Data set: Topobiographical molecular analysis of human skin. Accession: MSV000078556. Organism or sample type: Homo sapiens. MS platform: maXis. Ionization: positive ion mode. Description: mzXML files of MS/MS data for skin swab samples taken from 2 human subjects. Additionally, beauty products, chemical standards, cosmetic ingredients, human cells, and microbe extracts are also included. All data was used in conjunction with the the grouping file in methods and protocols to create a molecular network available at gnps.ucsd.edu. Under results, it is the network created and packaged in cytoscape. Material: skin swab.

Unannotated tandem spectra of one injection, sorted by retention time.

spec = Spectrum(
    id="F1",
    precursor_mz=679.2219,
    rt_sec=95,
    ions=[(153.0909, 52), (291.0422, 45), (297.1315, 36), (312.9680, 34), (331.2280, 40), (336.3678, 40), (337.1019, 645), (337.1522, 43), (338.1047, 165), (339.1076, 58), (364.6735, 34), (365.1329, 999), (366.1381, 321), (367.1386, 36), (390.3741, 38), (405.0316, 38), (406.1527, 43), (409.1472, 33), (434.0421, 33), (508.0566, 40), (519.2311, 36), (542.0558, 45), (544.0526, 34), (553.1985, 33), (617.3176, 34), (631.4362, 33), (659.5241, 33)]
)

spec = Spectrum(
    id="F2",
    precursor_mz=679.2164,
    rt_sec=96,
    ions=[(181.0846, 53), (199.0595, 53), (216.9858, 48), (236.0056, 53), (279.0162, 48), (294.0584, 60), (306.8952, 51), (337.1010, 408), (338.1056, 84), (339.1116, 41), (340.1118, 51), (343.0477, 58), (360.0410, 46), (365.1333, 999), (366.1352, 263), (367.1487, 94), (379.1081, 41), (383.0923, 31), (413.1461, 46), (452.5513, 46), (488.5782, 46), (496.6002, 46), (522.9933, 48), (543.1326, 43), (551.1567, 55), (651.5676, 72)]
)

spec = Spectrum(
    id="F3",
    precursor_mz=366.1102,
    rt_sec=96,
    ions=[(105.0328, 892), (155.0008, 856), (183.0069, 821), (191.9901, 785), (211.0641, 821), (243.0973, 999), (259.0812, 678), (359.2568, 856)]
)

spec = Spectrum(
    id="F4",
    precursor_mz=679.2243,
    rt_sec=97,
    ions=[(115.9531, 32), (141.0170, 31), (149.0589, 42), (155.0032, 44), (329.0856, 36), (337.1033, 813), (337.1753, 26), (338.1073, 166), (339.1089, 79), (365.1322, 999), (366.1371, 372), (367.1363, 58), (384.0956, 58), (400.9763, 31), (419.0713, 31), (482.0304, 34), (490.0118, 39), (507.0530, 37), (523.0569, 32), (596.0649, 31), (621.3415, 24), (630.1276, 34), (659.5391, 32)]
)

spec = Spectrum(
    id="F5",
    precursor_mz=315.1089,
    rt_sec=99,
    ions=[(85.9805, 37), (105.0312, 326), (106.0344, 76), (107.0349, 30), (133.1062, 43), (138.9821, 37), (149.0579, 999), (150.0602, 202), (151.0607, 49), (151.2000, 40), (157.0843, 30), (163.0074, 40), (177.0908, 60), (178.0890, 22), (181.0808, 38), (183.1413, 43), (202.8925, 40), (225.0426, 43), (228.0350, 30), (234.0821, 32), (239.0542, 35), (246.0612, 30), (259.9907, 48), (262.0690, 41), (263.0870, 32), (273.0420, 38), (285.0225, 32), (313.0169, 30), (313.1562, 84)]
)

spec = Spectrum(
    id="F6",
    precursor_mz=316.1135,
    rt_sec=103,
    ions=[(105.0319, 638), (106.0350, 133), (108.9710, 55), (121.1000, 61), (149.0578, 999), (150.0595, 199), (176.0359, 55), (177.0894, 274), (178.0900, 90), (187.0471, 69), (197.0030, 69), (212.0472, 58), (214.9814, 66), (231.0442, 58), (237.1369, 58), (251.2025, 61), (261.0144, 64)]
)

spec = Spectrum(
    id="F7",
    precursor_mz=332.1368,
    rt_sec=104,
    ions=[(105.0316, 375), (135.0793, 67), (149.0580, 999), (150.0617, 257), (151.0339, 54), (167.0710, 85), (171.0806, 59), (172.9293, 67), (190.0173, 51), (201.1040, 64), (209.1194, 54), (225.0726, 49), (227.0724, 56), (233.0249, 51), (251.0765, 54), (283.0190, 69), (312.0470, 59), (312.1910, 51), (319.9992, 56), (330.1252, 51)]
)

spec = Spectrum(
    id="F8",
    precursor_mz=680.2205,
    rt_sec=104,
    ions=[(123.0440, 28), (150.9826, 30), (163.0760, 61), (229.0420, 36), (311.0364, 28), (319.0041, 28), (337.1024, 610), (337.1630, 28), (338.1072, 100), (339.1116, 48), (365.0228, 36), (365.1334, 999), (366.1344, 217), (366.9778, 34), (367.1443, 45), (452.0566, 37), (486.8746, 30), (503.9063, 36), (510.9869, 30), (516.0555, 30), (525.9346, 28), (551.5349, 34), (606.0376, 34), (614.1994, 28), (636.7026, 31), (657.3862, 34)]
)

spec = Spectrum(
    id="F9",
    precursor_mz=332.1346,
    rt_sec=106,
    ions=[(104.0510, 49), (105.0317, 357), (106.0383, 69), (119.9693, 62), (133.0856, 62), (147.9806, 64), (149.0578, 999), (150.0592, 131), (170.0844, 44), (206.9910, 56), (222.0523, 49), (227.0664, 56), (229.0901, 67), (312.0505, 49), (321.0420, 54), (330.1612, 54)]
)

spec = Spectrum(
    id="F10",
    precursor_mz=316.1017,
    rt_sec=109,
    ions=[(104.9229, 49), (105.0319, 415), (106.0324, 73), (107.0824, 49), (109.0665, 52), (117.0648, 57), (149.0582, 999), (150.0604, 195), (157.0845, 57), (167.0659, 52), (177.0889, 112), (207.0484, 54), (209.0414, 54), (211.0604, 57), (245.0365, 62), (245.1796, 54), (263.0840, 52), (268.1062, 60), (279.1564, 47), (293.0477, 60), (297.0527, 62), (299.2016, 54), (314.1662, 83)]
)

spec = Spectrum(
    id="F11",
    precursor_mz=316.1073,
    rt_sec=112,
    ions=[(77.8953, 46), (105.0321, 482), (106.0375, 62), (130.0595, 44), (131.1364, 60), (149.0578, 999), (150.0611, 349), (161.0941, 44), (164.0499, 46), (177.0864, 73), (178.0942, 38), (183.1764, 51), (190.0604, 40), (214.1389, 75), (233.0522, 46), (240.0329, 51), (257.0787, 49), (257.1329, 44), (300.0894, 44)]
)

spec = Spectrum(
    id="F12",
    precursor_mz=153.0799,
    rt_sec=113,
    ions=[(83.9683, 469), (91.0605, 449), (98.0573, 999), (107.0474, 387), (107.0844, 550), (109.0976, 510), (111.0395, 428), (111.9632, 387), (112.9626, 387), (116.9293, 408), (117.0368, 449), (129.0322, 612), (130.9817, 632), (149.9705, 449), (151.0681, 408)]
)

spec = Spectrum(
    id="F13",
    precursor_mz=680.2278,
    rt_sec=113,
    ions=[(105.0316, 59), (163.0735, 39), (202.0100, 44), (227.1653, 35), (234.9805, 35), (271.0767, 35), (285.0663, 37), (300.0894, 42), (333.1194, 42), (335.2201, 50), (337.1026, 814), (338.1060, 158), (339.1054, 26), (365.1335, 999), (366.1364, 391), (367.1395, 62), (368.1442, 50), (415.0234, 35), (425.2970, 44), (469.5497, 46), (501.1564, 39), (517.0405, 37), (557.2554, 53), (659.5341, 46)]
)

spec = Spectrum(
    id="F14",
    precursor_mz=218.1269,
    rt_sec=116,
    ions=[(97.9870, 72), (98.9775, 80), (99.0447, 91), (105.0317, 140), (113.0599, 87), (119.0907, 72), (123.0860, 95), (128.0629, 99), (136.9273, 80), (137.0923, 84), (141.0902, 76), (144.0767, 72), (147.0342, 80), (147.0800, 72), (149.0905, 76), (155.1036, 84), (156.1043, 80), (160.9807, 80), (165.0865, 87), (180.0711, 80), (183.1007, 999), (184.1005, 68), (185.1136, 84), (194.9700, 53), (195.9748, 87), (197.0116, 72), (202.0864, 76), (202.1147, 80), (214.9407, 76), (215.0136, 76), (216.1053, 72)]
)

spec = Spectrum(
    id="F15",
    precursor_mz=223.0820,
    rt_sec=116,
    ions=[(99.0408, 925), (105.0329, 740), (115.0558, 703), (119.0848, 887), (120.9995, 851), (123.1169, 851), (125.0569, 814), (126.0974, 814), (137.0599, 814), (141.9596, 814), (156.9774, 814), (160.0965, 703), (164.0729, 740), (165.0957, 925), (174.9668, 740), (177.0373, 887), (181.0222, 703), (183.1012, 887), (184.9568, 740), (189.1332, 703), (192.0619, 740), (197.1288, 703), (198.1395, 999), (201.0182, 629), (201.9932, 703), (203.0995, 887), (204.0867, 814), (205.0829, 740), (205.9371, 851), (207.1342, 887), (209.0271, 703), (213.0155, 703), (221.0726, 703)]
)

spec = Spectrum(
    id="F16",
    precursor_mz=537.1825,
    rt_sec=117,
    ions=[(137.0809, 44), (140.0437, 42), (143.1071, 46), (207.9677, 50), (216.9801, 53), (223.0951, 81), (225.1066, 97), (226.0969, 59), (250.0853, 44), (281.0526, 42), (283.0158, 46), (317.0082, 46), (325.1089, 55), (335.1750, 42), (337.1016, 999), (338.1045, 279), (339.1050, 61), (340.1047, 48), (365.1313, 138), (366.1347, 37), (400.0694, 48), (410.0929, 42), (438.9977, 44), (449.1364, 42), (509.9900, 44)]
)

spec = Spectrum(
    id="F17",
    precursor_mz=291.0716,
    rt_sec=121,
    ions=[(105.0294, 23), (111.0443, 26), (115.0535, 35), (119.0471, 50), (123.0424, 417), (124.0458, 62), (137.0551, 21), (139.0376, 999), (140.0410, 131), (147.0413, 137), (151.0347, 21), (153.0532, 20), (161.0562, 27), (163.0378, 54), (165.0527, 252), (166.0549, 30), (169.0459, 34), (181.0451, 22), (189.0579, 25), (205.0820, 27), (206.0899, 22), (207.0645, 189), (208.0648, 34), (249.0746, 43), (273.0736, 47)]
)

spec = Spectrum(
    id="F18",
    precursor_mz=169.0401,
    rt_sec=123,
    ions=[(105.0706, 45), (107.0824, 39), (108.9379, 45), (109.0270, 347), (109.0717, 67), (110.0319, 49), (111.0071, 265), (111.0424, 80), (112.0096, 45), (112.0422, 43), (113.0578, 65), (115.0025, 41), (121.1013, 92), (125.0370, 102), (125.0594, 129), (126.0293, 202), (126.0617, 80), (127.0327, 39), (128.9464, 55), (130.0081, 45), (134.0416, 39), (135.0355, 39), (138.0402, 53), (138.9799, 47), (141.0529, 999), (141.0903, 41), (142.0549, 118), (143.0596, 43), (146.0283, 45), (151.0365, 55), (152.0424, 43), (157.0453, 51), (165.0881, 41), (166.0653, 41), (167.0693, 43), (167.1065, 49)]
)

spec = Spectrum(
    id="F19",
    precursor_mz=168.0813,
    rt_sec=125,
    ions=[(76.9071, 45), (93.0323, 43), (97.0016, 47), (99.0902, 39), (107.0844, 43), (109.0582, 47), (109.1019, 53), (111.0070, 37), (112.0443, 127), (112.9944, 39), (115.0060, 47), (117.0882, 232), (118.0889, 41), (121.0493, 84), (123.0405, 78), (125.9836, 62), (126.0271, 49), (129.0188, 80), (131.1051, 179), (132.0579, 95), (132.1163, 47), (139.0723, 56), (141.0528, 45), (141.0737, 45), (143.0453, 49), (147.0318, 62), (148.0778, 62), (149.1156, 999), (149.9730, 45), (150.1183, 154), (151.0742, 51), (157.0522, 39), (159.0830, 45), (162.9974, 45), (166.0473, 39), (166.0678, 56)]
)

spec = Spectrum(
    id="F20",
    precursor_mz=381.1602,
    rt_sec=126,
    ions=[(112.9881, 58), (129.0232, 72), (131.0022, 75), (135.0401, 61), (136.0748, 66), (150.0510, 58), (161.0453, 90), (165.0362, 61), (165.1340, 87), (171.0951, 147), (183.0528, 58), (195.0602, 58), (203.0400, 61), (216.0817, 61), (223.0797, 64), (225.0638, 66), (229.0873, 75), (233.0159, 66), (233.0689, 999), (234.0676, 75), (249.0740, 58), (250.0570, 69), (251.0778, 525), (252.1079, 58), (252.1395, 58), (265.1002, 69), (269.0870, 75), (284.1006, 84), (315.1208, 69), (318.1030, 58), (326.1207, 61), (334.1836, 66), (335.1707, 156), (363.1565, 58), (374.9928, 69), (379.1362, 104)]
)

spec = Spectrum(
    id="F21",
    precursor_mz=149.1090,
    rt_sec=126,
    ions=[(97.9929, 232), (105.0314, 999), (106.0320, 451), (115.0025, 341), (117.0879, 512), (118.0953, 256), (127.0390, 293), (127.0704, 317), (128.0179, 256), (128.0539, 317), (131.1094, 244), (131.9985, 280), (132.1059, 232), (147.0631, 341)]
)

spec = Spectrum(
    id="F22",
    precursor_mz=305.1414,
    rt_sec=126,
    ions=[(94.0406, 70), (107.0453, 25), (115.9125, 26), (119.9651, 26), (122.0344, 252), (123.0419, 44), (125.0458, 28), (129.1248, 25), (137.0578, 999), (138.0601, 62), (139.0619, 51), (142.0696, 25), (145.0951, 24), (152.0603, 97), (153.0647, 71), (155.1253, 44), (170.0680, 27), (178.0413, 25), (179.0641, 30), (181.0590, 43), (197.0618, 40), (198.0594, 27), (201.1182, 25), (205.1247, 24), (209.0600, 28), (216.0381, 24), (223.0698, 24), (233.1313, 27), (241.0825, 42), (242.0928, 30), (244.0944, 25), (252.0889, 27), (258.1255, 30), (273.1071, 43), (274.1145, 46), (285.1096, 41)]
)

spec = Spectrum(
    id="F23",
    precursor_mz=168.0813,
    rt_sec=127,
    ions=[(100.9853, 53), (107.0412, 48), (111.9780, 48), (112.0460, 125), (112.9902, 46), (113.9996, 48), (117.0881, 223), (118.0910, 94), (121.0508, 62), (123.0441, 50), (123.0805, 53), (125.9791, 46), (126.0282, 53), (127.0525, 60), (129.0220, 46), (131.1037, 317), (132.0648, 55), (141.0666, 58), (141.0950, 70), (141.1257, 48), (142.0673, 58), (149.0552, 55), (149.1160, 999), (150.1180, 130), (151.0371, 46), (153.0330, 60), (153.0885, 46)]
)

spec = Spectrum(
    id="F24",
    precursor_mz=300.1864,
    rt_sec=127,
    ions=[(94.0396, 210), (103.0718, 56), (105.0326, 54), (118.0910, 64), (122.0324, 135), (129.0051, 59), (133.0836, 759), (134.0853, 92), (137.0585, 999), (144.0529, 59), (149.1180, 56), (152.0595, 161), (161.0624, 77), (163.0761, 61), (171.0910, 59), (177.0927, 256), (177.1102, 133), (193.0689, 61), (196.1196, 105), (208.9782, 56), (214.0527, 56), (221.1342, 118), (223.0549, 61), (225.0888, 95), (238.1087, 56), (239.0137, 69), (239.1486, 146), (241.0786, 61), (265.1625, 56), (271.0866, 61), (273.1062, 74), (283.1723, 981), (284.1782, 222), (285.1806, 84), (286.0945, 59), (298.1417, 56)]
)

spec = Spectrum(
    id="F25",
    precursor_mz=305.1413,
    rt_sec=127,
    ions=[(94.0394, 89), (117.0455, 39), (122.0345, 220), (125.0569, 33), (129.0706, 40), (137.0585, 999), (138.0618, 196), (139.0619, 47), (149.0589, 37), (151.0731, 35), (152.0565, 47), (155.0355, 39), (155.1199, 35), (156.0397, 33), (161.0547, 68), (167.0665, 40), (177.0081, 37), (181.0623, 33), (195.1019, 37), (205.0507, 39), (209.0542, 33), (230.9809, 35), (241.0836, 54), (251.0389, 37), (251.1208, 44), (252.0637, 37), (252.1237, 33), (253.0811, 91), (264.9772, 44), (273.1125, 80), (275.1213, 35), (280.0761, 42), (285.1141, 33), (285.2860, 35), (286.6833, 35), (303.1252, 40)]
)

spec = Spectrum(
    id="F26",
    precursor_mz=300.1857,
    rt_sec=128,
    ions=[(80.9731, 81), (94.0412, 210), (95.0456, 60), (122.0335, 180), (127.0717, 66), (133.0838, 138), (134.0830, 60), (137.0572, 999), (140.0648, 66), (152.0612, 111), (153.0707, 111), (155.0652, 66), (155.1166, 69), (163.0761, 120), (177.0892, 399), (178.0921, 72), (205.1532, 63), (206.9798, 69), (211.0382, 63), (221.1176, 63), (221.1409, 66), (222.2362, 63), (225.0876, 93), (228.9940, 63), (239.1462, 66), (239.2359, 63), (253.0716, 63), (254.1037, 78), (255.0480, 63), (257.2455, 177), (265.0646, 63), (273.1160, 72), (275.2567, 66), (281.0625, 63), (283.1743, 252), (284.1769, 78)]
)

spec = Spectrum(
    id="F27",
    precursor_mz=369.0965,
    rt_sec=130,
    ions=[(110.9704, 454), (115.0750, 418), (171.0979, 382), (174.9667, 454), (185.0804, 999), (190.0667, 418), (195.0380, 454), (201.0082, 382), (207.0625, 400), (223.0935, 400), (228.0232, 363), (233.0460, 436), (236.1370, 363), (239.9683, 436), (243.9919, 345), (247.0135, 400), (248.0082, 400), (267.1609, 345), (283.0559, 363), (295.0446, 345), (301.0576, 382), (345.1463, 382), (347.0660, 363), (350.2087, 436), (350.9585, 382), (354.0904, 345), (366.1363, 781), (366.8675, 363), (367.1377, 599), (367.1996, 708)]
)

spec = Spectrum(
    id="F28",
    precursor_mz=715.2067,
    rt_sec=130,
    ions=[(139.0736, 55), (149.0589, 60), (153.0516, 65), (154.0598, 60), (172.0598, 50), (174.8983, 60), (185.0802, 206), (186.0859, 58), (195.0269, 63), (201.0054, 50), (232.0245, 60), (253.0020, 55), (293.0741, 60), (334.1399, 60), (347.1255, 68), (348.1331, 123), (365.1335, 143), (366.0996, 166), (367.1036, 58), (368.1023, 53), (369.1144, 999), (369.3048, 53), (370.1133, 274), (370.1673, 68), (371.1168, 83), (372.7131, 63), (373.0984, 68), (373.1393, 55), (387.1322, 53), (396.1382, 53), (401.0880, 50), (410.1346, 60), (432.2256, 53), (505.1345, 68), (539.1666, 63), (539.6699, 53)]
)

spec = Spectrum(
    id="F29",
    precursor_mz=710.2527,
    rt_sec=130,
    ions=[(125.0602, 56), (139.0736, 63), (153.0525, 142), (154.0602, 86), (170.0550, 47), (171.0364, 49), (185.0783, 621), (187.0861, 51), (206.0540, 56), (209.0500, 54), (227.0995, 47), (232.0669, 44), (266.0430, 54), (267.0590, 61), (270.0401, 54), (309.1354, 61), (331.0398, 44), (337.0982, 79), (347.1306, 362), (347.1993, 56), (348.1312, 79), (361.1436, 58), (364.1725, 58), (365.1343, 999), (366.1374, 294), (367.1424, 110), (368.1281, 58), (369.1110, 152), (387.1180, 58), (395.1288, 75), (425.2233, 44), (430.0913, 47), (482.3013, 49), (541.1396, 49), (559.1767, 44), (563.1187, 44)]
)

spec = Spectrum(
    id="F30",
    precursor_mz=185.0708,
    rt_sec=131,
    ions=[(95.0098, 22), (97.9662, 60), (99.0407, 26), (107.0480, 21), (107.0844, 22), (109.0614, 45), (110.0331, 39), (111.0410, 55), (121.0273, 25), (123.0435, 31), (125.0213, 34), (125.0585, 395), (126.0613, 51), (127.0349, 25), (139.0366, 55), (141.0890, 46), (141.9569, 21), (149.0905, 36), (153.0531, 999), (154.0599, 420), (155.0322, 23), (155.0621, 81), (157.0855, 25), (159.9664, 40), (170.0558, 150), (171.0585, 23), (175.0746, 21), (181.9549, 21), (183.0994, 29)]
)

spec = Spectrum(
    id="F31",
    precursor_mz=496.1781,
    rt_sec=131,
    ions=[(125.0568, 144), (127.0345, 129), (131.0522, 57), (133.0478, 46), (150.0728, 55), (153.0529, 205), (154.0608, 190), (155.0627, 48), (167.0659, 57), (169.9409, 44), (170.0539, 55), (170.9974, 46), (171.0520, 50), (181.0836, 50), (185.0790, 999), (209.0788, 68), (216.1053, 46), (219.0673, 55), (227.0890, 68), (232.0609, 50), (251.0857, 72), (256.0088, 48), (257.0947, 52), (263.0872, 76), (264.0944, 48), (265.0742, 55), (281.0999, 96), (290.1204, 52), (299.1225, 63), (316.2157, 48), (317.1222, 68), (337.1089, 46), (347.1324, 238), (418.9942, 46), (455.2369, 57), (455.5042, 50)]
)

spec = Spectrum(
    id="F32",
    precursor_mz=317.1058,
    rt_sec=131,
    ions=[(105.0317, 297), (106.0345, 90), (124.9880, 56), (143.1047, 58), (149.0587, 999), (150.0605, 193), (151.0364, 50), (154.0543, 66), (170.0602, 53), (171.1002, 514), (172.1015, 61), (176.0440, 66), (177.0869, 103), (178.0598, 77), (178.0900, 64), (179.0421, 66), (185.0135, 61), (185.0865, 58), (189.0511, 50), (197.0819, 61), (202.0101, 50), (217.0474, 56), (219.0643, 58), (239.0852, 56), (253.0747, 58), (263.0948, 156), (264.0922, 56), (270.0630, 69), (273.0613, 50), (281.1035, 53), (285.1067, 53), (291.0740, 64), (310.1570, 77), (314.0628, 50), (315.1772, 53), (315.2231, 53)]
)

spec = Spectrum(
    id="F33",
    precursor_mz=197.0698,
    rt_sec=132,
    ions=[(91.0528, 65), (95.0513, 108), (105.0325, 125), (106.0356, 106), (107.0494, 54), (108.0176, 141), (110.0070, 51), (110.0362, 51), (113.0260, 51), (119.0500, 60), (123.0462, 60), (125.0576, 211), (132.9939, 51), (134.0576, 54), (135.0742, 65), (136.0794, 51), (136.9365, 51), (137.0588, 106), (140.1095, 65), (150.0582, 60), (151.0370, 999), (151.0728, 95), (152.0426, 127), (155.0280, 76), (160.9907, 54), (163.0728, 62), (173.2091, 57), (178.0809, 60), (179.0054, 62), (179.0675, 590), (179.1278, 68), (181.0846, 306), (184.9485, 65), (186.0940, 54), (188.1173, 54), (195.0268, 68)]
)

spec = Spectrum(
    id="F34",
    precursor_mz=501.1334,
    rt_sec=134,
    ions=[(125.0576, 123), (143.0024, 84), (146.9956, 78), (150.0874, 78), (153.0517, 96), (154.0567, 105), (156.0024, 72), (177.0028, 75), (184.0008, 72), (185.0777, 289), (186.0858, 111), (187.0899, 75), (194.0526, 84), (201.0024, 90), (206.0340, 72), (206.0597, 75), (209.0783, 96), (211.0497, 84), (223.0490, 72), (237.0372, 81), (267.1190, 117), (277.0719, 78), (298.0987, 78), (306.0426, 72), (315.0677, 72), (403.0957, 105), (406.1107, 123), (411.1524, 72), (415.1207, 87), (432.1196, 93), (453.1282, 117), (454.1405, 102), (463.1526, 90), (471.1126, 102), (498.1477, 999), (499.1462, 307)]
)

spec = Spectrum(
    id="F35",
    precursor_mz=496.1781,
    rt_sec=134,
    ions=[(110.0353, 53), (115.0371, 79), (125.0580, 107), (133.0472, 195), (137.0599, 42), (139.0345, 50), (153.0515, 311), (154.0611, 119), (155.0672, 67), (167.0692, 70), (170.0547, 56), (178.0594, 58), (182.0557, 98), (185.0784, 999), (186.0833, 112), (194.0570, 113), (195.0585, 57), (197.0803, 64), (209.0787, 379), (221.0758, 64), (227.0892, 336), (228.0919, 66), (235.0981, 47), (252.0940, 57), (263.0856, 47), (281.0978, 250), (282.1065, 60), (283.0425, 44), (299.1099, 121), (300.1107, 47), (311.1053, 43), (317.1218, 239), (337.1034, 47), (347.1325, 121), (351.0983, 44), (406.1035, 43)]
)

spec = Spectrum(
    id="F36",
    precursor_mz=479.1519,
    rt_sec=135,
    ions=[(133.0474, 168), (135.0424, 115), (139.0416, 158), (139.0726, 121), (166.0586, 183), (167.0680, 121), (178.0602, 136), (179.0328, 155), (182.0550, 127), (183.0616, 102), (185.0786, 518), (189.0480, 136), (194.0532, 208), (195.0601, 152), (197.0779, 248), (207.0626, 109), (209.0780, 999), (221.0757, 118), (222.0820, 93), (227.0901, 959), (228.0908, 121), (251.0895, 242), (252.0867, 105), (259.0817, 118), (263.0881, 133), (275.0861, 96), (281.0989, 559), (282.1020, 133), (293.1003, 93), (299.1092, 183), (305.0972, 87), (309.1703, 140), (311.1093, 289), (317.1218, 245), (318.1309, 130), (337.1024, 127)]
)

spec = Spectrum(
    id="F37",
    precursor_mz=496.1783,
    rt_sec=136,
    ions=[(97.0270, 114), (115.0338, 175), (125.0579, 90), (127.0390, 86), (133.0880, 94), (134.0507, 98), (153.0533, 216), (154.0586, 322), (178.0544, 94), (179.0267, 139), (184.0708, 102), (185.0791, 999), (186.0832, 167), (187.0853, 167), (201.0025, 98), (207.0597, 102), (209.0819, 188), (210.0832, 102), (223.0518, 90), (227.0889, 314), (239.1005, 118), (245.0426, 90), (252.0951, 90), (281.0981, 314), (295.0472, 90), (299.1135, 167), (299.1568, 90), (300.1204, 159), (312.1152, 98), (317.1215, 212), (337.1044, 143), (340.0862, 90), (397.0962, 90), (442.9219, 106), (451.2200, 114), (453.4569, 90)]
)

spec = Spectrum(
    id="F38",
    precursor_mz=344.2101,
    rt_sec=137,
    ions=[(91.0548, 23), (105.0319, 237), (106.0746, 25), (133.0835, 419), (143.1095, 25), (144.9706, 23), (151.1000, 22), (151.9737, 24), (163.0736, 561), (164.0748, 58), (177.1100, 360), (178.1141, 24), (179.1119, 22), (185.0774, 34), (195.1175, 34), (197.0590, 22), (202.0610, 23), (217.0094, 26), (220.9872, 24), (221.1367, 45), (238.0810, 23), (239.1460, 86), (240.1507, 36), (267.0980, 24), (275.0421, 22), (276.0818, 24), (282.0861, 31), (283.1707, 49), (291.1949, 23), (299.3564, 28), (303.0726, 23), (306.1053, 23), (309.1921, 26), (327.1984, 999), (328.2009, 149), (329.2012, 40)]
)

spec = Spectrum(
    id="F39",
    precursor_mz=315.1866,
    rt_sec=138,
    ions=[(91.0567, 41), (97.0623, 39), (105.0317, 362), (107.0824, 32), (111.0794, 39), (115.0569, 51), (123.0463, 41), (126.1018, 43), (149.0582, 999), (150.0610, 102), (151.0483, 41), (153.0860, 37), (173.0365, 32), (177.0903, 63), (177.1537, 34), (185.9938, 32), (193.0827, 34), (199.0399, 37), (209.0730, 34), (227.1444, 34), (230.0995, 36), (235.1391, 41), (259.0942, 34), (268.0086, 36), (269.0642, 48), (270.1022, 36), (297.0603, 34), (299.0951, 39), (299.1501, 34), (313.0735, 36), (313.1659, 46)]
)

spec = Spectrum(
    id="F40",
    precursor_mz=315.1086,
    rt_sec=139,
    ions=[(105.0319, 285), (106.0369, 47), (109.0976, 37), (121.0650, 37), (125.0947, 47), (138.0625, 45), (141.0925, 37), (149.0581, 999), (150.0616, 219), (151.0620, 39), (158.9940, 45), (162.0924, 57), (167.0633, 39), (168.9548, 39), (177.0866, 101), (178.0942, 41), (209.0729, 45), (211.0843, 49), (214.0438, 55), (222.9657, 41), (240.0976, 55), (241.1153, 45), (245.0799, 41), (253.0272, 37), (253.0999, 43), (253.1664, 45), (261.1462, 37), (267.1011, 49), (275.0308, 45), (295.0812, 39), (299.1259, 45), (305.1389, 53), (306.1051, 45), (313.1598, 98)]
)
